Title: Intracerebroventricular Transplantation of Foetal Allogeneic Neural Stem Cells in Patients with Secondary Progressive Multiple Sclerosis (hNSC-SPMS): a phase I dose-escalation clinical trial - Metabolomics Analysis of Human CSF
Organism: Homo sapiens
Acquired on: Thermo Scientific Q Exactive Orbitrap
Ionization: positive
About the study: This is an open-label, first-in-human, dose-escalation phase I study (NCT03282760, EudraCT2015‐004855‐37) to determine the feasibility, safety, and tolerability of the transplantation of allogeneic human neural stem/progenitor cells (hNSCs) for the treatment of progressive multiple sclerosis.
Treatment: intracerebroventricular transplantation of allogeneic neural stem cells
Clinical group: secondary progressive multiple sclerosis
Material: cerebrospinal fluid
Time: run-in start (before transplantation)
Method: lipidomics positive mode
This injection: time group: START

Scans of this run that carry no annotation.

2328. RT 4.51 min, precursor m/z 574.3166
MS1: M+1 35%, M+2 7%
[555.2429 : 97.8, 523.9415 : 100.0, 503.4064 : 96.4, 488.9253 : 90.3, 364.2017 : 77.1, 196.0009 : 79.9, 102.8670 : 77.6, 83.0162 : 71.2, 80.0468 : 66.8]

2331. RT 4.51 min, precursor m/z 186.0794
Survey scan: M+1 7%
[162.0426 : 31.7, 149.8103 : 18.4, 144.0326 : 41.5, 139.0270 : 58.6, 121.0165 : 100.0]

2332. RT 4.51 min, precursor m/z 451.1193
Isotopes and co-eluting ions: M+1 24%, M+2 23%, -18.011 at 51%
[181.7319 : 90.6, 172.2301 : 99.1, 163.9537 : 88.7, 143.0821 : 100.0, 111.8342 : 89.4, 102.5392 : 85.8, 97.6460 : 99.3, 64.3189 : 88.5, 58.2236 : 88.3, 57.2529 : 81.8, 56.1381 : 84.4, 54.3587 : 77.4, 50.0615 : 75.4]

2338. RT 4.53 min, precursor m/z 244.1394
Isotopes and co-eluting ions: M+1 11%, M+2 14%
[214.0244 : 3.1, 201.8052 : 3.2, 184.0821 : 7.0, 183.8053 : 3.4, 179.0763 : 69.5, 179.0524 : 5.3, 161.0658 : 83.9, 161.0420 : 3.7, 160.0453 : 29.0, 143.0566 : 3.7, 142.0350 : 55.0, 137.0295 : 63.0, 119.0191 : 100.0, 117.0647 : 2.9, 101.0091 : 8.8]

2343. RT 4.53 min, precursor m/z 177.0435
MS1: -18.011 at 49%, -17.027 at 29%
[152.9824 : 100.0, 106.9818 : 76.5, 76.9981 : 72.9, 65.8840 : 69.4]

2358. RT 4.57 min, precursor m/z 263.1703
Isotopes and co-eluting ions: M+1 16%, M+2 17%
[203.1126 : 5.2, 179.0761 : 77.0, 179.0513 : 16.6, 161.0659 : 100.0, 161.0398 : 33.4, 160.0459 : 4.5, 143.0561 : 2.9, 137.0296 : 67.4, 132.1379 : 2.7, 119.9607 : 2.5, 119.0192 : 95.9, 101.0090 : 9.5, 95.8756 : 2.5, 71.9310 : 2.2]

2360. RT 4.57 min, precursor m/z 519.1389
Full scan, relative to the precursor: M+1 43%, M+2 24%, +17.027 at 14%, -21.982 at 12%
[394.6830 : 53.6, 299.0613 : 100.0, 249.0541 : 42.3, 167.0557 : 53.5, 110.0655 : 43.9]

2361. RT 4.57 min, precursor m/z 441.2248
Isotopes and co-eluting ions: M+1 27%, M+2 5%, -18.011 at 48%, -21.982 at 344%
[441.2207 : 100.0, 165.8248 : 56.9, 135.8184 : 55.1, 128.1009 : 60.3, 63.0885 : 58.7]

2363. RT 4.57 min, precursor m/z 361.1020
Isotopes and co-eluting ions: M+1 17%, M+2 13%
[325.8510 : 37.5, 277.0088 : 100.0, 63.9009 : 27.1, 60.0860 : 27.1]

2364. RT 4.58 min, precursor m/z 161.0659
[118.9678 : 78.6, 101.0968 : 100.0, 77.5950 : 64.3]

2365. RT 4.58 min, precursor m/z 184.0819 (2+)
[179.0767 : 10.1, 161.0659 : 11.5, 161.0410 : 3.8, 160.0455 : 15.7, 155.1431 : 3.4, 142.0350 : 45.8, 141.1269 : 2.9, 137.0296 : 58.9, 119.1650 : 2.8, 119.0192 : 100.0, 101.1161 : 3.5, 101.0086 : 5.1, 95.4189 : 3.1, 80.4212 : 2.6, 71.0862 : 2.9, 68.3721 : 2.5, 60.8555 : 2.3, 60.3834 : 2.3, 59.6451 : 2.8, 57.5009 : 2.7]

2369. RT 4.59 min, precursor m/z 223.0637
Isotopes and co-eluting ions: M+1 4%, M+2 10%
[223.0636 : 100.0, 148.0161 : 17.1, 64.9681 : 15.4, 51.9972 : 18.1]

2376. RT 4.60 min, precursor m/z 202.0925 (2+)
[219.5473 : 4.9, 215.1158 : 4.3, 198.6422 : 4.6, 198.6199 : 4.0, 178.0558 : 60.6, 176.7186 : 4.0, 160.0455 : 100.0, 142.0349 : 26.3, 137.0296 : 6.8, 119.0190 : 8.1, 102.0919 : 4.1, 58.3830 : 3.7, 53.6220 : 3.5]

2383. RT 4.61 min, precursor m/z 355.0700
[355.0675 : 22.3, 285.0086 : 72.6, 193.1846 : 20.3, 155.0764 : 17.4, 145.8458 : 18.0, 102.0695 : 17.3, 91.0580 : 100.0, 77.0330 : 21.2]

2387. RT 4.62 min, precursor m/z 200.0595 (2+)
[207.9005 : 7.8, 176.9826 : 50.7, 169.6256 : 6.6, 162.2802 : 7.5, 158.1179 : 10.7, 153.9670 : 19.9, 153.0075 : 38.5, 148.3842 : 7.1, 136.0005 : 7.3, 135.0336 : 7.7, 134.9967 : 100.0, 116.9861 : 83.8, 116.1073 : 13.3, 114.9834 : 11.6, 98.9758 : 76.5]

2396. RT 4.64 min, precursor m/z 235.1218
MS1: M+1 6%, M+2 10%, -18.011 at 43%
[118.1222 : 100.0, 64.6807 : 79.5, 54.1120 : 75.0]

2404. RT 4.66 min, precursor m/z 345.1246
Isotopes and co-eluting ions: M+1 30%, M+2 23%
[286.0670 : 9.7, 285.3002 : 15.4, 284.2950 : 11.4, 261.0304 : 100.0]

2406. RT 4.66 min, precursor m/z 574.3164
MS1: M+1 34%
[421.3532 : 98.8, 344.0066 : 100.0, 257.0785 : 90.0, 246.0951 : 85.8, 243.7215 : 89.3, 238.9016 : 87.9]

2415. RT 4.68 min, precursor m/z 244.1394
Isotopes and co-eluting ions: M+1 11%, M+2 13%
[184.0815 : 5.3, 179.0763 : 71.2, 161.0659 : 100.0, 160.0454 : 38.2, 142.0351 : 62.1, 137.0297 : 80.2, 119.0192 : 99.7, 101.0092 : 8.3, 64.0721 : 3.9]

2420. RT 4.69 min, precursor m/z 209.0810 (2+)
[167.0555 : 10.0, 149.0233 : 26.7, 135.0804 : 100.0, 107.0495 : 8.1]

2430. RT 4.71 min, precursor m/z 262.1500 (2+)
[185.1930 : 3.7, 178.0560 : 61.5, 173.9732 : 3.4, 160.0453 : 100.0, 158.2079 : 4.0, 142.0351 : 13.0, 95.6978 : 3.3, 64.6600 : 3.4, 62.4958 : 3.5, 59.3422 : 3.1, 53.7495 : 3.4, 51.3866 : 2.9]

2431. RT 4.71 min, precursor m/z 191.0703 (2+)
[184.6090 : 2.0, 176.8586 : 2.1, 173.0956 : 2.5, 169.0352 : 2.6, 167.0557 : 8.4, 161.8462 : 2.0, 149.0233 : 100.0, 135.0805 : 25.8, 121.1012 : 2.5, 121.0284 : 2.9, 107.0494 : 4.2]

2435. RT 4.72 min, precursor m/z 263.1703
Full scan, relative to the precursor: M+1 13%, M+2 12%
[221.1221 : 2.8, 203.1125 : 5.8, 179.0761 : 79.1, 179.0513 : 15.1, 161.0657 : 93.2, 161.0391 : 23.8, 160.0458 : 5.2, 143.0557 : 3.6, 137.9704 : 2.6, 137.0294 : 67.6, 119.0191 : 100.0, 101.9501 : 3.9, 101.0089 : 8.5, 88.0724 : 2.7]

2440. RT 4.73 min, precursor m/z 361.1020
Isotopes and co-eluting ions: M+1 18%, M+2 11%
[277.0084 : 100.0, 265.1359 : 30.2, 258.9977 : 43.3, 92.0765 : 26.3, 65.9506 : 23.7]

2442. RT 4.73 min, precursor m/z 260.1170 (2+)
[222.0665 : 6.8, 195.0540 : 13.3, 193.0739 : 7.2, 188.5326 : 6.9, 177.0432 : 30.1, 176.9831 : 31.0, 158.9732 : 7.4, 158.0489 : 7.0, 158.0123 : 28.3, 153.9673 : 10.0, 153.0070 : 17.6, 140.0025 : 7.9, 137.1996 : 6.4, 135.0329 : 25.5, 134.9967 : 90.8, 116.9862 : 100.0, 101.4832 : 6.2, 98.9760 : 71.1, 95.2437 : 6.0, 71.8703 : 6.0, 60.7850 : 6.0, 59.8487 : 6.1]

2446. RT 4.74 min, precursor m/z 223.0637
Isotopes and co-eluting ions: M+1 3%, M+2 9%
[223.0639 : 100.0, 194.4925 : 24.9, 108.0224 : 24.6, 89.9571 : 20.3, 64.6978 : 19.1, 63.4145 : 23.8, 51.5695 : 19.1]

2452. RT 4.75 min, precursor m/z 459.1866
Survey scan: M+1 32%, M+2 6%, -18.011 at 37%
[417.1757 : 80.7, 399.1669 : 100.0, 361.1499 : 65.3, 237.9202 : 53.3, 80.0723 : 56.2, 51.9501 : 43.9]

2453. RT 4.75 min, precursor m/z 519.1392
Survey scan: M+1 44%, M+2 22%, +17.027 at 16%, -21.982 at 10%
[504.3318 : 65.5, 350.8688 : 55.9, 299.0605 : 100.0, 91.0578 : 62.3, 70.0035 : 44.4]

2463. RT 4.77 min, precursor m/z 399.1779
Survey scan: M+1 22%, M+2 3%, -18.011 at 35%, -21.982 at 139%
[399.1763 : 100.0, 390.0132 : 65.0, 299.7908 : 65.1, 129.8919 : 62.3, 101.9829 : 62.9, 93.1219 : 58.5]

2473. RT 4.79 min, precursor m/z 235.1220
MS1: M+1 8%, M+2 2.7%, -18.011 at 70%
[150.9901 : 30.5, 132.9799 : 34.6, 118.1229 : 100.0, 88.8685 : 29.2, 84.9327 : 21.7, 77.9390 : 23.4]
